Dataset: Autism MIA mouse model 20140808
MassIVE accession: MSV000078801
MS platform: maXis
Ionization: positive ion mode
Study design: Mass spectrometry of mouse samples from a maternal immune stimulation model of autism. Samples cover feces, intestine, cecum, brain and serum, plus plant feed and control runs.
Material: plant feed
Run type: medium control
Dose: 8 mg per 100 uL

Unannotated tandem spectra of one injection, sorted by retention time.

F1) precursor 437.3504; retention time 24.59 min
ABUNDANT, > 50 %: 437.3472
LESS ABUNDANT, 10–50 %: 136.9408 152.0211 211.0937 252.1446 252.1762 294.3306 313.1155 319.1840 383.1113

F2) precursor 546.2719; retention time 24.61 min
ABUNDANT, > 50 %: 147.0441 383.1485 445.1376 474.2446 511.2863
LESS ABUNDANT, 10–50 %: 145.0549 175.1535 306.1099 478.8261 499.8913

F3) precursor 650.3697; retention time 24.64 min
ABUNDANT, > 50 %: 338.3015
LESS ABUNDANT, 10–50 %: 335.0535 339.3081
LOW ABUNDANCE, ≤ 10 %: 81.0298 279.0459 335.1029 337.0957 553.6622 565.2349 604.2738

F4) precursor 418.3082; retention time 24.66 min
ABUNDANT, > 50 %: 418.3053
LESS ABUNDANT, 10–50 %: 110.0696 156.0746 169.0429 211.1832 298.9859 322.8900 338.8874 351.3574 416.3315

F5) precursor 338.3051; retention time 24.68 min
ABUNDANT, > 50 %: 338.3016
LESS ABUNDANT, 10–50 %: 336.0561
LOW ABUNDANCE, ≤ 10 %: 154.9510 258.8991 263.8817 270.8902 272.8875 291.1794 299.9050 334.8758

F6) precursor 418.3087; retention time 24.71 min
ABUNDANT, > 50 %: 110.0712 268.8906 350.8798 352.8283
LESS ABUNDANT, 10–50 %: 151.9060 261.9113 293.9214 334.8141 400.2373 406.0678

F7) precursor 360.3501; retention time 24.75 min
ABUNDANT, > 50 %: 360.3460
LESS ABUNDANT, 10–50 %: 117.0696 128.0094 167.0782 253.9164 292.8958 298.3112 300.2702 316.8643 338.1996

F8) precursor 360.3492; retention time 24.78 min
ABUNDANT, > 50 %: 360.3489
LESS ABUNDANT, 10–50 %: 248.0553 262.9193 290.8973 298.3117 299.3129 320.8772 330.2399 330.8891 336.9145

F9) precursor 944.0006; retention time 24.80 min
ABUNDANT, > 50 %: 943.9910
LESS ABUNDANT, 10–50 %: 116.0645 261.0328 307.1048 370.1764 394.7444 417.1920 491.2259 635.2775 700.9494

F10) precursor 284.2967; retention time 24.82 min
ABUNDANT, > 50 %: 126.0345 177.1570 206.8842 225.1356 260.9215 261.9091 266.0873 269.8925 269.9205 270.9152

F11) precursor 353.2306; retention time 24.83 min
ABUNDANT, > 50 %: 353.2282
LESS ABUNDANT, 10–50 %: 114.8975 231.9458 241.1963 263.8749 299.8971 317.0482 327.8661 336.8949 351.2111

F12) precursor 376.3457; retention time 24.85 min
ABUNDANT, > 50 %: 376.3426
LESS ABUNDANT, 10–50 %: 281.8807 284.2947 328.3199
LOW ABUNDANCE, ≤ 10 %: 138.1023 179.0896 199.2238 244.0248 339.8842 374.3153

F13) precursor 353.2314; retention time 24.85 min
ABUNDANT, > 50 %: 353.2308
LESS ABUNDANT, 10–50 %: 222.9030 245.2661 275.8491 276.9403 316.0540 326.2261 331.0100 333.8973 351.2383

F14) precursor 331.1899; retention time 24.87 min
ABUNDANT, > 50 %: 284.2948 331.1865
LESS ABUNDANT, 10–50 %: 159.0404 177.0539 236.8607 243.8696 245.8770 246.8886 302.9161 308.9008

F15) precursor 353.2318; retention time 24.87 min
ABUNDANT, > 50 %: 353.2319
LESS ABUNDANT, 10–50 %: 181.1022 254.8712 264.0561 284.9042 289.2007 292.9060 313.9889 314.1017 322.7902

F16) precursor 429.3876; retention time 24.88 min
ABUNDANT, > 50 %: 177.1360 189.0186 226.9389 288.2341 295.0476 311.0916 319.1698 322.3936 347.1648 403.9501

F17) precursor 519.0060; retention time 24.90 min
ABUNDANT, > 50 %: 401.0931 420.8406 498.4889
LESS ABUNDANT, 10–50 %: 119.0861 251.0720 256.0507 353.1495 383.7930 446.9889 475.8192

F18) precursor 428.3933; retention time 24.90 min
ABUNDANT, > 50 %: 149.1509 262.9326 284.0656 299.9035 338.1595 341.3968 341.8600 371.3719 400.6948 405.8521

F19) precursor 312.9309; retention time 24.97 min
ABUNDANT, > 50 %: 276.9102 296.2948
LESS ABUNDANT, 10–50 %: 270.2862 272.0801 281.8877 290.9038 294.9160 297.2994 298.3162 299.8951

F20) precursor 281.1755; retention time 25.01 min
ABUNDANT, > 50 %: 281.1733
LESS ABUNDANT, 10–50 %: 141.0797 171.0572 172.9703 216.9421 221.8323 224.8904 234.9270 251.9104 269.9200

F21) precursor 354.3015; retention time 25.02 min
ABUNDANT, > 50 %: 310.2719 354.3003
LESS ABUNDANT, 10–50 %: 144.0656 205.1942 212.0919 224.9000 292.9298 305.0661 322.8866 334.9922

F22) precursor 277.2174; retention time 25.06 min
ABUNDANT, > 50 %: 234.9519
LESS ABUNDANT, 10–50 %: 154.9409 183.0343 184.9552 198.9305 216.9417 233.0436 237.9331 260.9301 275.1326

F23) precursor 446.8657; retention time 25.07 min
ABUNDANT, > 50 %: 378.0166 401.1674 402.1781 413.2085 416.3477 419.1747 419.2016 420.1804 442.1956 445.2996

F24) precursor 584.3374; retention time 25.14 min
ABUNDANT, > 50 %: 350.8728 358.1415 388.0710 450.8611 494.3786 562.2487 562.7596 572.7783 578.7572 582.3381

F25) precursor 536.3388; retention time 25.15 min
ABUNDANT, > 50 %: 184.0722
LESS ABUNDANT, 10–50 %: 80.1158 124.9969 185.0716 276.7020 380.8526 439.8310 453.5047 480.2589 520.3634

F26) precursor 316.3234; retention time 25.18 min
ABUNDANT, > 50 %: 106.0830 119.0752 149.0562 161.9659 196.9173 230.9383 269.9253 278.9077 296.9090 303.1307

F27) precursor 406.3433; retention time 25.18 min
ABUNDANT, > 50 %: 333.3251 406.3433
LESS ABUNDANT, 10–50 %: 133.0860 170.0271 200.1091 224.0984 232.1368 233.0924 341.2411 378.6668

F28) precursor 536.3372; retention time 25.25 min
ABUNDANT, > 50 %: 536.3359
LESS ABUNDANT, 10–50 %: 119.0816 133.1020 184.0721 249.0274 385.0872 467.2316 476.7432 518.3278 534.3390

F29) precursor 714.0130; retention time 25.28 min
ABUNDANT, > 50 %: 441.1999 451.0714 477.1213
LESS ABUNDANT, 10–50 %: 195.1791 229.0408 437.3315 550.2415 654.4294 660.3756 666.3230

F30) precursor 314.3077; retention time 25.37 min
ABUNDANT, > 50 %: 296.2940 314.3051
LESS ABUNDANT, 10–50 %: 100.0739 117.9599 135.1196 233.9460 252.9312 258.8933 276.9079 277.9071

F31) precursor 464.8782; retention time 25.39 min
ABUNDANT, > 50 %: 119.0880 177.0668 201.1624 272.8770 306.1086 366.8849 367.8341 419.1801 442.1878 461.1773

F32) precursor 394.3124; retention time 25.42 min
ABUNDANT, > 50 %: 156.0749 187.9097 241.9503 353.0443 378.8916 379.3210 389.1804
LESS ABUNDANT, 10–50 %: 258.8490 346.0016 357.1858

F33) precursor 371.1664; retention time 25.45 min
ABUNDANT, > 50 %: 310.1270 325.9741 335.2063 354.8911 371.1635
LESS ABUNDANT, 10–50 %: 217.9682 241.9379 296.1207 316.0640 319.3681

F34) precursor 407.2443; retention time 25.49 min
ABUNDANT, > 50 %: 61.9467 172.9648 229.9868 318.8672 341.2333 365.1435 388.3450
LESS ABUNDANT, 10–50 %: 298.9993 389.8869 403.1663

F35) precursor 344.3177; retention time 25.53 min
ABUNDANT, > 50 %: 126.0902 204.1382 229.0617 264.2786 282.2820 293.7025 294.3607 300.2873 301.2872 330.8833

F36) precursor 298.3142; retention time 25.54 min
ABUNDANT, > 50 %: 298.3126
LESS ABUNDANT, 10–50 %: 129.0442 230.9281 248.9456 255.1502 257.2558 259.1498 263.9037 270.9191 273.0775

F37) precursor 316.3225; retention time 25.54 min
ABUNDANT, > 50 %: 296.2990 316.3205
LESS ABUNDANT, 10–50 %: 180.9439 277.9038 278.9027 279.1353 281.9002 297.9306 299.9044 303.1163

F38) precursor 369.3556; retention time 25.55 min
ABUNDANT, > 50 %: 78.0076 97.1037 125.0694 129.0894 171.0241 319.0270 323.1183 336.8791 354.8822 367.2350

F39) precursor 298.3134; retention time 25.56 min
ABUNDANT, > 50 %: 298.3100
LESS ABUNDANT, 10–50 %: 149.0195 158.9265 176.9980 184.9090 185.0957 187.0790 194.9070 230.9349 251.1314

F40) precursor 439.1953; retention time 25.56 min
ABUNDANT, > 50 %: 182.0291 279.0338 426.2088
LESS ABUNDANT, 10–50 %: 137.0267 279.1320 350.8762 396.8850 426.6936 430.2394 439.1959

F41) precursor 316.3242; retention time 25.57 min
ABUNDANT, > 50 %: 153.0034 211.0674 248.9362 249.9414 278.9080 286.9114 288.1458 294.9582 296.9183 314.3091

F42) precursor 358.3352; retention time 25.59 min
ABUNDANT, > 50 %: 271.9218 358.3323
LESS ABUNDANT, 10–50 %: 215.0329 236.0925 272.8934 290.8903 302.8601 308.9092 312.0704 356.1790

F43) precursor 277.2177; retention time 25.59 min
ABUNDANT, > 50 %: 117.0629 121.0648 213.9292 234.9523 236.9598 243.9529 246.1074 249.9633 252.9612 273.1366

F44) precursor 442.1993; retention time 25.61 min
ABUNDANT, > 50 %: 419.1701 439.6849
LESS ABUNDANT, 10–50 %: 119.0229 189.1714 233.0706 245.1255 308.9197 407.9927 419.8487 439.1927

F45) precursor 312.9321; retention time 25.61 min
ABUNDANT, > 50 %: 166.0613 209.8727 241.8636 242.9350 255.2372 284.7357 289.9073 294.9188 299.8596 311.2172

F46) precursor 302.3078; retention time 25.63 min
ABUNDANT, > 50 %: 302.3045
LESS ABUNDANT, 10–50 %: 135.1288 231.0256 241.1003 249.0021 254.2816 276.1593 290.9209 294.2345 299.9149

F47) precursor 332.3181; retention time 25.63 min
ABUNDANT, > 50 %: 245.8672 330.2959 332.3164
LESS ABUNDANT, 10–50 %: 174.1255 187.9124 298.8893 301.8987 307.9522 312.1549 324.2349

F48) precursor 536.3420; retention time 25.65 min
ABUNDANT, > 50 %: 97.9622 104.1030 133.0859 157.1022 184.0781 185.0741 285.2194 333.2357 359.8673 446.2358

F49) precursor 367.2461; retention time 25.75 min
ABUNDANT, > 50 %: 161.1012 167.1167 184.9390 196.9535 297.0357 319.8629 321.2160 337.8594 359.8525 367.2455

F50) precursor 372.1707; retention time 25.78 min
ABUNDANT, > 50 %: 185.0580 209.0986 226.1095 271.0438 329.8968 335.9864 340.3976 354.8817 356.8366 366.7063

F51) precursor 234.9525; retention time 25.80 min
ABUNDANT, > 50 %: 234.9485
LESS ABUNDANT, 10–50 %: 100.9392 142.0426 166.0101 186.0711 198.9277 200.9533 216.9367 223.1046 233.1102

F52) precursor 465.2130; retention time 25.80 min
ABUNDANT, > 50 %: 401.1587 419.1797 442.1974
LESS ABUNDANT, 10–50 %: 189.0265 263.2611 336.1976 366.1452 388.3724 437.1874 439.8555

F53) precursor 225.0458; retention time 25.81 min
ABUNDANT, > 50 %: 131.9616 133.1455 138.9589 174.9638 184.0284 184.9697 192.9847 194.1358 209.9650 221.1531

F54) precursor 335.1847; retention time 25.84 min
ABUNDANT, > 50 %: 335.1841
LESS ABUNDANT, 10–50 %: 169.0248 276.9039 279.0560 288.8962 293.1476 294.9197 315.2412 330.0812 333.2045

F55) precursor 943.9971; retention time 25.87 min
ABUNDANT, > 50 %: 723.1443 943.9969
LESS ABUNDANT, 10–50 %: 669.7621 772.3475 784.2941 793.2988 858.4293 869.2321 899.0019 942.3727

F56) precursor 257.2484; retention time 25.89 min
ABUNDANT, > 50 %: 234.9427
LESS ABUNDANT, 10–50 %: 150.0458 177.8935 198.9274 218.9332 231.0890 231.8849 233.7969 240.9273 257.2462

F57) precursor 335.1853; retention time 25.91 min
ABUNDANT, > 50 %: 335.1810
LESS ABUNDANT, 10–50 %: 142.0237 242.0712 263.8458 276.9060 290.8940 295.9172 308.2318 315.9937 333.2024

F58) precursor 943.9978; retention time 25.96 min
ABUNDANT, > 50 %: 943.9882
LESS ABUNDANT, 10–50 %: 187.1391 269.2785 343.0578 361.0806 371.1837 433.1159 683.1447 736.4697 771.8614

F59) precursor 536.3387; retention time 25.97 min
ABUNDANT, > 50 %: 281.8972 372.8371 421.7628 514.2494 536.3353
LESS ABUNDANT, 10–50 %: 303.1270 470.1910 490.2524 490.8603 503.1558

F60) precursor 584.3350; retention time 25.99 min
ABUNDANT, > 50 %: 184.0750 584.3320
LESS ABUNDANT, 10–50 %: 185.0752 188.0952 232.1214 241.0355 261.0360 437.9514 523.4641 547.2596

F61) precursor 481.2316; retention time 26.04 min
ABUNDANT, > 50 %: 170.9957 262.9711 276.1464 279.0436 300.1908 361.3670 379.0421 386.8381 437.8227 455.1750

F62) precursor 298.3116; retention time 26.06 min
ABUNDANT, > 50 %: 257.2472 298.3100
LESS ABUNDANT, 10–50 %: 95.0897 131.0038 132.9024 140.9159 147.0522 222.9740 257.1591 285.0751

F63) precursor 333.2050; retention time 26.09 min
ABUNDANT, > 50 %: 294.9165 331.1916
LESS ABUNDANT, 10–50 %: 101.0413 116.0667 159.0804 204.8637 248.9553 261.0394 270.0297 302.2412

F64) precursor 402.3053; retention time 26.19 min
ABUNDANT, > 50 %: 288.9028 402.3045
LESS ABUNDANT, 10–50 %: 157.0998 260.1532 307.8583 331.8867 359.3621 366.3560 383.2006 391.0782

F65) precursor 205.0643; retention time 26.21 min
ABUNDANT, > 50 %: 133.0355 143.8309 162.0088 164.9741 181.9382 184.9686 185.0987 193.9422 201.9675 203.1104

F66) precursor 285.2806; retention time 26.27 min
ABUNDANT, > 50 %: 285.2809
LESS ABUNDANT, 10–50 %: 139.0060 177.1624 187.1746 191.8842 216.1986 242.8983 252.9190 269.9211 271.0538

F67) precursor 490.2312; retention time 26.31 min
ABUNDANT, > 50 %: 350.8880 419.1782
LESS ABUNDANT, 10–50 %: 381.1206 383.1533 384.3424 401.1693 427.8465 438.1911 442.1933 488.3772

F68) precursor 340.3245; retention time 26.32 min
ABUNDANT, > 50 %: 281.2470 340.3197
LESS ABUNDANT, 10–50 %: 111.0816 185.1311 264.3178 292.1608 298.8896 307.1504 315.1987 337.9471

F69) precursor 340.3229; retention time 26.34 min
ABUNDANT, > 50 %: 281.2415 340.3221
LESS ABUNDANT, 10–50 %: 202.2248 240.9832 242.8982 262.1235 287.1679 321.3123 325.8740 334.8937

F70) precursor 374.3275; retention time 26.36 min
ABUNDANT, > 50 %: 374.3243
LESS ABUNDANT, 10–50 %: 125.9519 129.0912 183.0908 251.9234 270.2774 277.0626 339.8877 354.8812 372.3463

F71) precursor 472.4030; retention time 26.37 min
ABUNDANT, > 50 %: 216.1634 241.1190 291.0298 300.2872 426.7978 428.8300 432.0280 442.3456 452.1602 472.3964

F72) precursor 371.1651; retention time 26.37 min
ABUNDANT, > 50 %: 371.1638
LESS ABUNDANT, 10–50 %: 112.1195 129.0940 176.1498 182.1044 258.9356 302.8985 320.8702 348.9270 349.0831

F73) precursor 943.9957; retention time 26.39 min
ABUNDANT, > 50 %: 943.9850
LESS ABUNDANT, 10–50 %: 237.0289 274.0845 295.0987 583.3419 619.1048 641.2022 759.1170 886.6115 932.3865

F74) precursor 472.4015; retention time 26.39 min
ABUNDANT, > 50 %: 472.3994
LESS ABUNDANT, 10–50 %: 161.0609 200.0584 270.2847 282.2774 336.8766 381.1787 406.9977 407.2585 413.8314

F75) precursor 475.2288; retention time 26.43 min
ABUNDANT, > 50 %: 282.2809 473.4048
LESS ABUNDANT, 10–50 %: 216.1570 244.9733 318.9636 410.1456 427.5256 431.2307 435.3667 455.8161

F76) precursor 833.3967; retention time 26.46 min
ABUNDANT, > 50 %: 361.0381 833.4023
LESS ABUNDANT, 10–50 %: 136.0670 283.0162 296.2307 298.0752 451.7997 495.3965 696.0561 761.5301

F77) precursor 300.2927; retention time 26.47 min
ABUNDANT, > 50 %: 257.2451
LESS ABUNDANT, 10–50 %: 158.9300 181.0137 193.1231 244.9079 257.2007 258.9324 259.1725 269.1349 282.8986

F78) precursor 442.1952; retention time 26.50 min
ABUNDANT, > 50 %: 137.0594 184.0722 246.1419 286.8947 324.1778 419.1701 421.7096 440.1994
LESS ABUNDANT, 10–50 %: 100.0779 154.0928

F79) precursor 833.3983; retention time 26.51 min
ABUNDANT, > 50 %: 76.0474 361.0396 362.0441
LESS ABUNDANT, 10–50 %: 172.8551 363.0589 531.3846 763.8312 813.0496 828.4113 831.8669

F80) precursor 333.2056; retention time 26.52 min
ABUNDANT, > 50 %: 189.1442 201.0075 210.9808 246.8602 259.0379 270.2323 284.3099 299.9012 309.9101 333.2043

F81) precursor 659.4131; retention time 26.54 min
ABUNDANT, > 50 %: 659.4116
LESS ABUNDANT, 10–50 %: 145.0451 227.0974 359.2564 519.3042 524.7665 527.8145 594.7723 644.0708 645.7123

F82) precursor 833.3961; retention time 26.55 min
ABUNDANT, > 50 %: 361.0402 833.3973
LESS ABUNDANT, 10–50 %: 88.0807 168.9860 203.0158 204.1754 387.0648 395.3258 614.9650 701.2080

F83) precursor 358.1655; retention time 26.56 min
ABUNDANT, > 50 %: 147.0281 147.1005 233.9219 249.1217 259.0573 324.0204 338.1921 338.6886
LESS ABUNDANT, 10–50 %: 157.0375 284.8771

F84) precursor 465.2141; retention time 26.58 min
ABUNDANT, > 50 %: 383.1582 401.1686 406.1742 408.4915 419.1790 424.1800 437.1863 442.1894 443.2008
LESS ABUNDANT, 10–50 %: 77.0550

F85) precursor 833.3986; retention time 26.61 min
ABUNDANT, > 50 %: 361.0428 833.3943
LESS ABUNDANT, 10–50 %: 147.0980 149.1313 203.0136 375.2181 485.7050 491.7684 570.5527 668.1110

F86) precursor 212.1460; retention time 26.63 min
ABUNDANT, > 50 %: 133.9785 175.9519
LESS ABUNDANT, 10–50 %: 142.9806 154.9583 155.9179 166.9470 191.0969 193.9642 194.1294 194.9052

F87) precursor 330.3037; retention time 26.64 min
ABUNDANT, > 50 %: 213.9176 260.9173 268.9392 273.2258 290.9043 295.0821 299.7258 325.0451 328.3277 330.3028

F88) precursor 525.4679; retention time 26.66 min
ABUNDANT, > 50 %: 202.1117 238.0406 332.8586 349.1651 414.1108 440.6825 460.9944 475.1165 487.2583 525.4704

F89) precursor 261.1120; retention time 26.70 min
ABUNDANT, > 50 %: 261.1109
LESS ABUNDANT, 10–50 %: 133.9754 176.8924 180.9464 199.9430 203.9367 212.9238 216.9419 224.9207 232.8736

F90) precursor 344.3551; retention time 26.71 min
ABUNDANT, > 50 %: 344.3528
LESS ABUNDANT, 10–50 %: 105.0162 189.0649 246.1857 280.2766 284.8603 295.9021 311.0527 316.6729 317.2784

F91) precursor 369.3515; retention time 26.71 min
ABUNDANT, > 50 %: 268.2631
LESS ABUNDANT, 10–50 %: 145.1003 212.9209 270.1016 299.1337 318.8676 318.9599 320.9166 354.9043 367.0301

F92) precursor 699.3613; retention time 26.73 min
ABUNDANT, > 50 %: 304.1841 386.2239 399.3221 439.3427 545.1216 612.7618 630.9640 631.5137 633.3043 668.1883

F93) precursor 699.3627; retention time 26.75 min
ABUNDANT, > 50 %: 699.3530
LESS ABUNDANT, 10–50 %: 211.1512 325.2672 365.1029 415.1794 439.3648 507.2952 527.3117 536.7208 586.7643

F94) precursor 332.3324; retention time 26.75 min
ABUNDANT, > 50 %: 119.0837 330.2998 332.3293
LESS ABUNDANT, 10–50 %: 117.0762 212.2460 230.0743 230.9350 288.2843 297.9104 316.8956

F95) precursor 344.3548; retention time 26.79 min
ABUNDANT, > 50 %: 344.3503
LESS ABUNDANT, 10–50 %: 106.0844 196.9480 227.0138 239.9655 242.2416 244.8707 299.3266 313.9290 330.3849

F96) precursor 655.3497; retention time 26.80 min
ABUNDANT, > 50 %: 655.3417
LESS ABUNDANT, 10–50 %: 46.9454 163.0790 290.0468 378.9919 449.8190 479.2440 513.7899 560.2717 594.8846

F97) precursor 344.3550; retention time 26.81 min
ABUNDANT, > 50 %: 344.3522
LESS ABUNDANT, 10–50 %: 105.0714 107.0871 135.0089 194.9074 212.9502 252.9349 298.2060 299.1375 312.0430

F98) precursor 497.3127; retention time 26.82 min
ABUNDANT, > 50 %: 126.0681 127.0392 127.0773 131.0381 182.9242 360.8835 400.3923 444.9434 459.4670 465.8199

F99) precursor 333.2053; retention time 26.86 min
ABUNDANT, > 50 %: 333.2042
LESS ABUNDANT, 10–50 %: 97.0687 119.0839 134.0677 169.0922 173.0489 232.8548 276.9045 306.9025 331.1826

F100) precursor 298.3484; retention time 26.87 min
ABUNDANT, > 50 %: 298.3465
LESS ABUNDANT, 10–50 %: 158.1913 180.9524 212.1413 215.0714 249.9232 253.9039 256.9937 257.2479 276.9379

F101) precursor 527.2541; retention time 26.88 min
ABUNDANT, > 50 %: 353.2730 425.3574 474.8351 507.3770 514.7408
LESS ABUNDANT, 10–50 %: 243.0969 286.0066 446.8167 481.1023 505.2344

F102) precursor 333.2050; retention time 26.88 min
ABUNDANT, > 50 %: 333.2032
LESS ABUNDANT, 10–50 %: 115.0491 201.9423 287.0874 289.9150 294.9130 297.9006 309.8302 331.1396 331.1785

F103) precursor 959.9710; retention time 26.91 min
ABUNDANT, > 50 %: 959.9661
LESS ABUNDANT, 10–50 %: 166.0950 167.0319 560.4176 577.1569 655.3362 834.5144 859.1296 863.1101 912.0084

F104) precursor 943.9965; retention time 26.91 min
ABUNDANT, > 50 %: 943.9988
LESS ABUNDANT, 10–50 %: 313.2738 425.2751 550.4241 618.8330 712.8645 853.2923 896.9467 902.9073 927.0380

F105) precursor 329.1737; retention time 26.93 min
ABUNDANT, > 50 %: 216.1079 329.1730
LESS ABUNDANT, 10–50 %: 107.0870 171.1024 240.1195 257.7560 274.0055 282.3351 306.8925 317.0057

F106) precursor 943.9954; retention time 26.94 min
ABUNDANT, > 50 %: 191.0667 262.9421 323.0902 562.3117 578.9642 619.6691 710.2697 752.4135 799.9290 901.9926

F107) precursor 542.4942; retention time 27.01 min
ABUNDANT, > 50 %: 200.1674 423.0920 498.4975 507.4841 542.4940
LESS ABUNDANT, 10–50 %: 286.1075 444.4948 455.8378 468.3348 498.6740

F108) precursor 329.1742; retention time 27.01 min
ABUNDANT, > 50 %: 329.1704
LESS ABUNDANT, 10–50 %: 208.1021 209.1219 214.1332 230.9294 272.1324 295.1981 308.0158 310.6990 320.0269

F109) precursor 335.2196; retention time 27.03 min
ABUNDANT, > 50 %: 335.2184
LESS ABUNDANT, 10–50 %: 119.0861 232.0762 238.1757 250.9081 258.8944 294.9204 297.8866 300.0945 333.2024

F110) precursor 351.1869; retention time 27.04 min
ABUNDANT, > 50 %: 131.0836 134.8887 156.0373 170.0452 202.1288 215.1442 227.0438 287.0838 289.0349 321.9296

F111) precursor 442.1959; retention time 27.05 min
ABUNDANT, > 50 %: 136.9291 161.0354 191.0208 199.1311 228.0637 367.3731 401.1644 416.1530 419.1722 440.2036

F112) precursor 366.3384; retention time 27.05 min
ABUNDANT, > 50 %: 366.3371
LESS ABUNDANT, 10–50 %: 161.1290 189.1677 305.9176 307.2596 308.2698 325.0737 325.1383 327.1893 345.1970

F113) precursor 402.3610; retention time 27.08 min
ABUNDANT, > 50 %: 202.1209 283.2612 402.3550
LESS ABUNDANT, 10–50 %: 321.1410 351.8719 358.8833 364.1512 376.0468 382.8734 383.3445

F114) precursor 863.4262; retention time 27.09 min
ABUNDANT, > 50 %: 863.4168
LESS ABUNDANT, 10–50 %: 199.1226 440.1948 441.9774 529.2365 588.4012 622.0575 662.2630 712.3488 763.9906

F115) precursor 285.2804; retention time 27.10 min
ABUNDANT, > 50 %: 270.9162 285.2771
LESS ABUNDANT, 10–50 %: 151.9745 187.1691 204.0958 205.1229 252.1098 266.1804 275.0898 277.2183

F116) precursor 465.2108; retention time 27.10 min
ABUNDANT, > 50 %: 136.9373 351.1860 365.1474 383.1563 401.1657 419.1801 420.1685 442.1918 443.1984 446.5261

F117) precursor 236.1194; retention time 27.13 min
ABUNDANT, > 50 %: 200.9477 213.9179 227.1130 236.1175
LESS ABUNDANT, 10–50 %: 131.0040 191.1027 191.9422 219.1243 220.1796 229.1165

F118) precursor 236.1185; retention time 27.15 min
ABUNDANT, > 50 %: 236.1154
LESS ABUNDANT, 10–50 %: 127.0079 144.0531 173.1014 175.0245 184.9475 198.9278 205.9359 219.1744 227.1133
